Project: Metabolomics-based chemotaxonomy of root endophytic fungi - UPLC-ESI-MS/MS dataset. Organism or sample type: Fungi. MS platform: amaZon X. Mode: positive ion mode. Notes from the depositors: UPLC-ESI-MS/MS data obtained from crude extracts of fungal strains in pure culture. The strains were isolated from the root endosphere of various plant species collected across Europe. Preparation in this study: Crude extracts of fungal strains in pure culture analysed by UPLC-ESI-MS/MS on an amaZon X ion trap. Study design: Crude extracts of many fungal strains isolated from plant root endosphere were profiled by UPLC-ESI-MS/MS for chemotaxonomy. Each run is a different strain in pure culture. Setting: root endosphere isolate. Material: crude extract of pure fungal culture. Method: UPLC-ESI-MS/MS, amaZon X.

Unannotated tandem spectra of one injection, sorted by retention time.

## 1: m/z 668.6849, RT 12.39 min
MZ	abundance
210.1206	100
228.1298	36
541.2703	29
196.0980	23
214.0904	16
211.1246	13
441.2315	13
555.3117	11
640.4006	10
442.2559	9
542.3383	8
556.3051	6
459.2416	6
455.3036	6
229.1256	6
197.1985	4
224.1757	4
199.9191	3
353.0350	3
328.2716	3
341.2124	3
456.2184	3

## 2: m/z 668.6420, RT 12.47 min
MZ	abundance
210.1149	100
228.1168	37
541.2478	25
196.1065	18
640.3139	15
441.2008	15
214.1094	12
542.3051	11
211.1856	11
455.2668	11
555.2099	8
337.0826	8
229.1200	7
314.1964	6
200.1029	5
328.1934	4
224.0877	4
556.2133	4
428.2155	4
197.0814	3
339.1584	3
440.7174	3

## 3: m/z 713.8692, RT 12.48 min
MZ	abundance
668.3341	100
669.3297	29
210.1452	12
670.2851	7
640.3066	6
696.3641	6
228.0854	6
555.2332	4
441.2650	3
459.2719	2
541.3226	2
211.0805	2

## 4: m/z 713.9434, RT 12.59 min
MZ	abundance
668.3335	100
669.3049	32
210.0880	17
228.0864	6
670.3251	6
640.3817	3
441.2259	3
541.2184	3
696.2922	2
214.1334	2

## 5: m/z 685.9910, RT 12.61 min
MZ	abundance
668.3598	100
669.3082	35
389.0569	14
640.3284	12
641.3442	6
390.0967	5
670.3765	5
666.7476	4
667.2958	3
374.0957	3
667.6033	2
599.2291	2
656.3821	2

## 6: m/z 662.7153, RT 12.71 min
MZ	abundance
462.2502	100
576.2615	96
548.3206	78
434.2390	51
348.1578	33
530.2618	31
577.2371	29
463.2287	27
549.2823	26
634.3610	17
449.3011	14
563.2829	13
335.2071	13
435.2499	12
464.2777	10
477.2722	8
349.1800	8
564.3076	7
635.4059	7
531.2554	5
336.1500	5
350.1599	5

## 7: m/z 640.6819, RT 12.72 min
MZ	abundance
541.2491	100
442.2347	56
443.2151	23
542.1997	18
612.3313	15
414.3185	8
415.2615	6
445.2872	6
613.2998	5
441.7285	3
416.1934	2

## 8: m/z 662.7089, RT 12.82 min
MZ	abundance
462.2334	100
548.2731	95
576.2396	82
434.2431	59
549.2723	50
530.2968	33
348.1684	29
577.2181	21
463.2280	19
336.1940	18
563.2719	16
449.2277	15
435.2438	12
550.2388	11
450.2268	9
349.1710	8
335.2238	8
464.2637	8
551.2766	7
634.2299	7
531.3637	6
635.2619	6

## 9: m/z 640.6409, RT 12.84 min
MZ	abundance
541.2484	100
442.2130	49
443.2262	24
542.2618	22
612.3676	12
196.1488	8
414.2146	7
613.3450	6
445.2379	5
415.2359	5
540.3747	5
541.9183	4
415.0277	4
622.5021	3
444.1197	3
346.2289	3
614.4092	3
621.3941	3
514.4064	2
554.3309	2

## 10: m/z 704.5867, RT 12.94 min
MZ	abundance
350.1584	100
577.2811	91
364.1641	27
591.3137	23
232.0955	22
477.2264	22
578.2575	21
351.1646	16
368.1740	12
365.1926	6
478.2629	5
250.1232	5
352.1396	4
233.1413	4
579.2650	4
592.2220	3
210.0760	3
369.1855	2
495.2731	2
491.2679	2
660.3493	2
382.2037	2

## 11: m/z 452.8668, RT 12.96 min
MZ	abundance
312.3367	100
313.3602	19
184.1890	6
172.1610	5
411.0841	4
325.1436	3
432.0622	3
413.2138	3
435.1083	3
309.0995	2
406.2891	2

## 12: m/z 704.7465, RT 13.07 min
MZ	abundance
350.1327	100
577.2877	95
578.2673	32
477.2525	29
351.1222	25
232.1135	21
368.1505	14
478.2858	9
579.1823	4
660.2846	4
250.1180	4
233.1276	4
364.0983	3
479.2131	2
369.1390	2
495.2406	2
352.2327	2
210.0918	2

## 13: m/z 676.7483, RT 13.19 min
MZ	abundance
562.2987	100
476.2509	97
590.2772	96
448.2829	56
563.2935	46
449.2669	32
591.2999	27
362.1553	27
477.2590	23
544.2448	20
648.3601	13
464.2950	9
335.1708	9
564.2761	8
363.1642	8
492.2140	7
592.2844	7
545.2344	7
450.3041	6
649.3389	5
578.2642	5
336.0829	4

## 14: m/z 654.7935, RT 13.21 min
MZ	abundance
541.2468	100
442.2250	54
626.4060	23
542.2159	14
555.2667	14
443.0567	13
443.2672	11
441.9003	7
456.1461	5
457.2406	5
556.2329	4
441.3037	4
636.3710	4
540.5919	4
414.3247	4
459.2569	4
375.1179	4
415.1827	3
309.2974	3
444.2300	3
429.3176	3
445.2988	3

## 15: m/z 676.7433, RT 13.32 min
MZ	abundance
476.2944	100
590.2852	95
562.2913	80
563.2803	72
448.2748	60
336.1589	39
477.2230	38
362.2249	33
449.2473	30
591.2366	26
549.2927	23
648.4017	22
463.2448	19
544.2734	17
363.2215	15
350.1425	13
464.2484	11
335.1794	10
592.2960	10
564.3337	10
478.2176	10
578.3004	9

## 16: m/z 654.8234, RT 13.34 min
MZ	abundance
528.2968	100
541.3137	53
555.2677	52
556.2780	51
442.2239	37
529.2477	26
196.1240	23
542.2410	20
626.3240	19
456.1965	19
210.0757	18
636.5247	17
627.3160	15
214.0166	15
635.2964	13
414.2545	12
628.3748	12
460.2151	10
637.3898	10
638.4383	10
540.8730	8
415.2576	7

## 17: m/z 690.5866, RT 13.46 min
MZ	abundance
571.4171	100
604.2915	44
490.3017	44
576.3010	40
688.2945	31
572.4039	27
376.1816	20
577.3495	19
462.3092	19
605.2652	14
463.2339	14
350.2167	11
491.2617	11
558.2715	10
563.2894	9
653.4840	7
671.4471	6
464.2944	6
672.6037	6
349.2577	6
619.5512	5
662.3787	5

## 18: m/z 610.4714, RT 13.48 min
MZ	abundance
592.2739	100
268.9367	67
313.1548	55
336.2632	55
591.5271	37
593.2374	35
590.5725	31
594.3498	23
355.0444	15
566.3434	15
296.3375	13
283.2336	11
592.5505	11
312.3250	11
593.4307	11
296.8930	10
535.3098	10
269.9486	10
592.7174	10
564.3048	9
553.3362	9
574.3127	9

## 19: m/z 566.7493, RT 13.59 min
MZ	abundance
387.2593	100
341.2942	74
388.2433	50
387.7429	44
342.2950	18
388.7344	18
507.2173	8
254.1208	7
359.2433	6
385.7612	5
386.2848	4
415.1915	4
548.2523	4
389.2755	4
491.2213	3
509.2429	3
386.7692	3
489.2631	3
267.1990	3
433.2218	3
417.1498	3

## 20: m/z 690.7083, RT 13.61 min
MZ	abundance
571.3590	100
576.3034	37
604.2903	35
572.4138	28
490.2806	26
462.2679	20
463.2192	17
577.3379	16
376.2118	15
605.2322	14
618.5085	11
350.1497	11
606.3268	9
558.3033	9
491.2504	8
563.2759	6
672.3582	6
578.2908	5
309.1758	5
409.2663	4
477.2567	4
668.9307	4

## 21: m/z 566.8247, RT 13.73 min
MZ	abundance
551.3516	100
270.0283	39
550.5695	18
548.3676	18
272.0703	15
327.1947	13
313.2691	11
547.3738	10
357.2613	10
549.3737	9
341.3189	8
548.5553	7
387.7455	7
463.2827	6
549.7333	6
253.9530	6
271.0856	6
283.2486	5
519.4055	5
338.3870	5
296.2486	5
557.3544	5

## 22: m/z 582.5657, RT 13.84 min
MZ	abundance
286.0298	100
522.5637	42
564.4770	33
296.3593	27
563.5255	18
565.3356	17
287.0485	14
242.9468	13
523.6346	13
255.3028	10
566.4752	6
565.5496	6
283.2430	5
509.3046	5
545.3984	5
524.5818	4
371.2602	4
562.6237	4
377.2341	4
282.1470	4
268.8980	3
288.0786	3

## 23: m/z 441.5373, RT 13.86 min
MZ	abundance
422.3921	100
423.3864	62
424.3422	36
296.3392	25
405.2703	20
314.2649	17
231.2500	11
217.1321	9
235.0956	9
189.1419	8
394.2428	8
395.2101	8
215.2245	7
159.1345	7
381.3502	7
187.2253	7
259.2775	7
247.1569	7
299.1854	7
315.2347	6
177.1396	6
201.0819	6

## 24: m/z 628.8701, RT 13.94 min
MZ	abundance
296.3259	100
314.3267	96
610.4951	28
297.3124	25
315.3017	20
611.5062	14
592.5581	14
593.5129	6
612.2860	2

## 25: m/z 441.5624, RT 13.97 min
MZ	abundance
422.4030	100
423.3309	28
424.2939	12
296.2834	6
314.2852	5
395.2912	5
425.2798	4
297.2875	3
408.4670	3
396.4344	3
431.2416	3
261.1577	3
381.3785	3
382.2958	3
239.1295	2
229.1388	2
315.3478	2
323.2847	2
431.4658	2
309.6797	2

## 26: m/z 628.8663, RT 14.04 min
MZ	abundance
296.3172	100
314.3450	85
610.5020	35
593.4835	23
592.5491	21
297.2554	20
611.3966	13
315.3081	13
415.2229	6
554.4753	6
612.5189	5
609.4057	5
316.0422	5
444.8089	5
253.0677	4
372.0478	4
469.2487	4
482.4905	4
460.5052	4
354.9762	4
586.1240	4
611.5159	4

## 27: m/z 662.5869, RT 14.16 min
MZ	abundance
549.2804	100
336.1482	85
449.2427	41
551.2593	26
550.2742	23
337.1436	17
489.3555	15
607.2930	15
495.2682	13
645.4254	10
218.1314	10
354.1655	10
660.4592	9
644.3478	8
617.4680	7
595.4073	6
405.2418	6
338.2216	6
643.3612	6
407.3274	5
490.3329	5
642.5320	4

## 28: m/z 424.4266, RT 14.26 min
MZ	abundance
406.3803	100
407.3599	30
350.3458	12
296.3604	9
396.3716	6
408.3887	5
360.4077	5
351.3106	5
404.4513	4
338.3282	2
388.4156	2
378.3590	2

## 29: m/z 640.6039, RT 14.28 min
MZ	abundance
283.2265	100
196.1021	51
555.2224	47
622.2615	27
621.2580	27
284.1965	21
342.2155	20
622.4562	19
602.3511	14
620.6080	13
214.0718	12
594.1347	12
623.3395	11
557.3568	11
605.3667	10
638.3429	10
393.2060	10
624.2923	10
604.3857	10
188.0964	10
427.2625	10
527.3328	9

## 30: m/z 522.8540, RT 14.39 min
MZ	abundance
298.3530	100
270.3253	92
299.3267	26
296.3391	16
271.3330	13
489.2856	7
475.3159	7
255.0501	4
333.2095	4
297.2316	4
507.4294	4
479.4913	4
283.0877	3
494.1785	3
503.4213	3
490.4292	3
506.1486	3
431.2721	3
502.4619	3
519.0227	3
242.1467	3
504.3387	3

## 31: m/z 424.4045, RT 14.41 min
MZ	abundance
406.3838	100
404.4123	33
407.3765	25
405.3085	17
377.2717	11
296.3591	11
378.2814	8
350.3663	7
396.3468	6
397.4120	5
327.3002	4
195.0704	4
408.3195	4
402.3128	4
126.1292	3
251.0586	3
360.4246	3
382.0972	3
379.3321	3
352.3271	3
336.2800	3
285.1977	3

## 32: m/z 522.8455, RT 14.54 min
MZ	abundance
296.3101	100
298.3429	34
297.2882	27
465.3599	15
270.2492	11
504.4000	11
509.9789	9
365.0805	7
505.3741	6
299.2400	6
324.2902	6
420.3282	6
255.0211	5
506.4070	4
414.1469	4
367.2838	4
381.3799	4
350.3838	4
283.0553	4
477.0893	4
511.9518	4
391.1703	4

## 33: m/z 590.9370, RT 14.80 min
MZ	abundance
312.3384	100
338.3118	45
572.6229	37
294.3264	24
313.2852	22
296.3282	19
573.6208	18
339.3668	11
295.3400	8
574.4935	6
310.3171	5
589.3088	4
333.2410	3
563.6635	3
348.3716	2

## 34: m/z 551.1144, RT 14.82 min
MZ	abundance
298.3516	100
296.2965	72
256.0538	63
533.2332	42
535.3077	42
257.0205	40
229.0554	32
534.3339	31
532.4890	22
393.1619	18
494.3218	14
343.1539	14
489.3330	13
465.1887	13
299.3204	12
258.1113	11
535.4796	10
186.0125	10
394.1990	10
531.3828	9
493.3860	8
516.4003	8

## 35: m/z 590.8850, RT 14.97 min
MZ	abundance
312.3212	100
338.3571	41
574.4061	40
572.5620	40
589.3610	38
294.2673	36
573.3058	24
571.3715	18
296.3063	15
339.3178	12
573.5183	12
313.3353	11
447.2256	9
310.2950	8
297.2496	8
572.0078	7
333.1987	7
306.1821	7
530.8669	6
562.6804	6
335.1020	6
216.1785	6

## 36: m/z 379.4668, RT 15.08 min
MZ	abundance
267.1895	100
281.1746	96
295.1987	87
253.1284	75
239.1391	43
309.1960	40
141.0375	33
125.0199	32
153.0208	31
195.0569	27
337.2298	25
310.2348	23
323.1613	23
209.0788	20
177.0951	15
268.1592	15
351.2743	14
254.2030	13
147.1360	13
135.0693	12
181.1358	12
145.1093	11

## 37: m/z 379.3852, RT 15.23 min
MZ	abundance
293.1912	100
251.1245	53
253.1716	51
295.2430	40
267.1596	38
281.1883	30
294.1967	30
309.2330	28
307.1996	25
153.0139	22
297.1996	19
239.1470	19
335.2065	18
157.0729	15
337.1996	14
283.1736	13
155.1207	13
171.0796	13
254.1532	13
197.1003	12
183.1084	11
323.2027	10

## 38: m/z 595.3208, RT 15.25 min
MZ	abundance
313.1766	100
255.1310	27
271.0648	13
577.2417	10
314.1549	7
213.0449	5
576.4414	5
509.2691	4
578.2115	4
256.1360	3
311.1783	3
337.1702	3
422.2688	3
456.3232	3
537.3245	2
387.2279	2
575.5651	2
315.1802	2
520.8345	2
468.3033	2

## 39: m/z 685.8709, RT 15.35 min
MZ	abundance
640.2960	100
668.4028	50
545.8031	36
515.4502	27
642.5554	22
668.9913	21
411.2408	18
641.0130	16
243.0217	13
196.0338	13
295.0535	12
265.0842	11
643.3669	11
595.3659	11
641.3193	10
629.2098	10
521.2407	10
287.1468	10
389.0223	10
529.1787	9
345.9280	9
560.5529	9

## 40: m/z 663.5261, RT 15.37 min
MZ	abundance
607.3391	100
551.3105	100
552.2677	33
608.3257	31
495.2759	30
496.2957	19
549.3057	11
336.1614	7
489.3618	5
550.3515	4
449.2467	3
552.7817	2

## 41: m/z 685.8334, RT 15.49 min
MZ	abundance
640.2812	100
599.2695	28
641.3353	25
615.4554	17
196.1305	14
617.4366	10
683.3909	10
427.1965	9
668.3648	8
515.2440	7
600.1719	7
214.1263	7
503.3993	7
221.1153	7
537.2097	6
625.3578	6
642.2203	6
554.8658	5
383.1782	5
429.0072	5
445.1423	5
214.9592	5

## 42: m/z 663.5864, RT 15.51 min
MZ	abundance
607.2919	100
551.2808	78
552.2783	42
549.2964	39
608.2859	35
336.1198	30
495.2812	23
496.1987	16
449.2498	14
550.2465	12
337.2014	6
354.1551	5
450.2416	4
218.1384	4
661.5432	2
553.3053	2

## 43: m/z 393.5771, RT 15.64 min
MZ	abundance
268.0768	100
309.1750	47
269.1326	39
267.1036	29
134.0167	26
375.3726	22
253.1989	21
323.2061	19
377.2343	18
337.1771	17
163.0219	16
335.1878	15
227.1272	15
215.1156	14
208.9306	13
281.1277	13
172.9777	13
283.3348	12
207.0529	12
199.0123	12
135.1128	11
195.1161	11

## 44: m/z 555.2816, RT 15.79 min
MZ	abundance
553.3959	100
314.3284	36
456.3885	32
538.4227	30
296.3096	28
520.4030	13
260.1310	13
512.4241	8
536.3667	8
511.1470	7
457.3464	7
243.0389	7
513.3770	6
327.1472	6
538.9977	6
270.2521	6
539.4561	6
256.0032	5
257.9148	5
521.4906	5
255.0662	5
537.3423	4

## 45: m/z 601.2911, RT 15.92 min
MZ	abundance
599.2355	100
349.1932	33
350.1327	5
459.3211	5
545.4357	4
543.4172	2
563.4580	2
327.1481	2
333.3344	2

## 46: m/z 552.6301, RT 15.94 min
MZ	abundance
229.0368	100
257.0564	92
256.0215	64
313.1599	27
258.0465	22
240.9985	18
185.9906	13
534.2059	13
241.9629	13
213.0360	12
229.9394	11
217.0094	10
480.1875	9
205.0596	9
214.0070	9
533.2986	8
259.0107	8
493.2903	7
239.1356	7
198.0152	7
215.0670	7
535.4317	6

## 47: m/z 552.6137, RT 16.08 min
MZ	abundance
257.0288	100
256.0801	85
229.0236	83
258.0373	37
213.0345	23
186.0625	19
230.0237	14
535.2728	13
217.0635	12
536.3115	12
240.9886	12
493.3173	12
480.2342	11
213.9759	11
215.0777	11
494.3694	10
533.2645	10
534.3218	7
522.3085	7
294.3291	7
242.1196	7
247.0816	7

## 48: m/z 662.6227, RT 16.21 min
MZ	abundance
336.1426	100
549.2328	100
449.1997	29
550.1871	21
354.1564	18
337.1996	16
551.1942	11
218.0381	10
450.0950	9
495.1320	8
550.3116	5
643.4633	4
607.3301	4
420.2094	4
219.1508	3
552.2599	3
543.4098	3
489.3016	2
236.0464	2
338.1630	2
463.2468	2

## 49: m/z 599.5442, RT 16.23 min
MZ	abundance
313.2615	100
555.1544	83
371.1199	47
361.1549	44
526.4333	41
581.4042	38
314.0522	36
589.7966	32
415.2695	31
273.2028	31
496.2096	31
324.2655	30
255.2334	29
399.1780	26
493.1339	26
512.5573	25
349.1668	25
537.2904	24
541.5217	24
416.1616	23
552.2017	23
556.0916	22

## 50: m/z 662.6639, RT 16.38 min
MZ	abundance
549.2512	100
336.1255	78
449.2192	26
550.2532	25
337.1365	14
551.2592	13
450.2039	10
354.1212	9
218.0851	7
338.2332	7
607.2965	7
495.1687	5
451.2954	3
236.0351	3
552.4003	3
481.1718	3
646.4244	3
355.1366	2
254.0647	2
296.2770	2
219.0183	2
466.7098	2

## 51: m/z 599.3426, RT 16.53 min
MZ	abundance
555.1533	100
439.2693	35
582.3486	32
285.0202	32
415.2268	26
371.1940	24
346.1666	23
517.3311	22
511.1984	21
462.2469	20
507.1956	20
313.1762	19
554.1940	19
291.0668	19
537.2117	18
467.1770	18
430.3656	17
580.2732	17
591.3034	17
295.1885	16
525.3862	16
343.1742	16

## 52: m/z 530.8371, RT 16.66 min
MZ	abundance
512.3961	100
296.2811	39
513.4413	27
390.3140	27
470.4321	25
364.3838	21
471.4500	19
366.3134	14
420.3871	11
338.3422	11
297.2762	9
351.3604	9
391.3382	7
484.4368	7
393.3258	6
514.4482	6
495.4551	5
339.3805	5
403.3418	5
352.3611	5
365.3625	4
201.1270	4

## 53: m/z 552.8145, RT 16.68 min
MZ	abundance
257.0266	100
256.0685	76
229.0419	73
296.3425	29
258.0390	28
534.5083	24
534.2417	14
298.0770	13
213.0501	13
324.2415	12
214.0771	12
217.0431	11
241.1265	11
255.1528	10
259.0998	10
465.1597	10
242.0631	10
186.0045	9
536.3665	9
297.3444	9
229.9485	9
535.1692	9

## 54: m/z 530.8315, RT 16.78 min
MZ	abundance
512.4290	100
296.3313	70
513.4222	32
297.2912	20
390.3998	18
470.4375	14
364.3482	14
366.3409	9
391.3766	8
484.5570	6
402.3406	5
354.3300	5
351.3525	4
420.3446	4
471.4072	4
462.3195	4
349.0919	4
338.2802	4
514.3885	4
394.4124	4
494.3540	4
443.4404	4

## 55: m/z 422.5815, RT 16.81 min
MZ	abundance
336.2508	100
337.2645	41
148.1334	18
134.1162	13
350.2064	12
195.0892	9
322.2175	9
351.2399	6
296.2907	5
377.2443	4
338.2527	4
323.2119	3
364.2937	3
352.1605	3
265.1407	3
162.1257	2
404.3083	2

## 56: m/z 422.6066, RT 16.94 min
MZ	abundance
336.2625	100
337.2432	22
322.3158	19
148.0940	15
195.0812	11
351.3204	9
350.2995	6
162.0516	5
296.3696	5
407.3464	5
377.0588	4
134.1043	4
364.3459	4
133.0076	4
146.0843	3
394.3668	3
327.1470	3
405.3109	3
323.2957	3
379.1353	3
321.0391	3
377.3689	3

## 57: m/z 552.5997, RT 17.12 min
MZ	abundance
534.5580	100
296.3181	94
535.5111	40
314.3260	36
392.4075	30
297.3652	24
256.1597	19
229.0066	10
257.0121	10
536.5792	6
395.3438	4
465.2329	4
493.1580	4
535.1547	4
315.3208	4
298.3044	3
511.3412	3
242.0793	3
533.4761	3
258.1304	3
425.2174	3
394.3245	3

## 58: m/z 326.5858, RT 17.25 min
MZ	abundance
186.1929	100
187.1931	10
184.2240	10
231.0286	4
230.0726	4
198.9918	3
296.2539	3
284.1087	3
311.3554	3

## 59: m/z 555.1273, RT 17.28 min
MZ	abundance
553.3475	100
535.5275	61
327.1660	31
538.5348	28
257.0398	25
371.1420	25
536.4081	24
297.2878	22
296.3535	18
493.3239	14
511.1525	14
534.6600	14
393.3354	12
440.2740	12
186.0166	12
512.2592	12
405.1900	12
258.0329	11
324.2525	11
315.2973	11
526.0826	10
454.2093	10

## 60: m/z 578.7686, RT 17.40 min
MZ	abundance
560.5715	100
296.3535	90
561.5547	39
314.3549	28
297.3055	15
562.6036	14
533.2771	5
315.2993	4
547.9638	4
405.1388	3
257.0403	2
255.9988	2

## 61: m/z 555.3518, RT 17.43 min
MZ	abundance
553.3536	100
327.1862	88
511.2467	81
371.2132	66
538.2552	45
537.3051	43
297.1245	34
311.2559	32
509.1508	31
257.0004	29
482.3825	28
535.6448	27
241.0530	25
444.3680	21
535.3826	21
405.1473	21
546.8970	19
392.3350	19
257.2728	18
539.0470	18
206.9906	17
536.1554	17

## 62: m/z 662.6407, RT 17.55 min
MZ	abundance
549.2532	100
336.1307	80
449.2236	34
550.2344	26
551.2367	20
337.1054	20
607.3234	16
495.2314	12
218.1236	9
354.1374	9
552.3802	6
338.0934	5
496.2323	5
450.2523	5
196.0842	4
644.5466	4
467.2491	3
236.2249	3

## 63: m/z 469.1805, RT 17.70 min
MZ	abundance
339.1709	100
467.1891	74
300.1919	59
433.2546	52
337.1062	46
434.2564	44
420.2392	41
413.2958	40
299.2191	38
328.1924	38
341.1594	35
327.2014	31
326.1704	31
317.1892	28
335.1536	27
301.2872	26
329.1691	25
407.2761	23
441.2924	23
397.1795	22
425.2368	22
435.2963	20
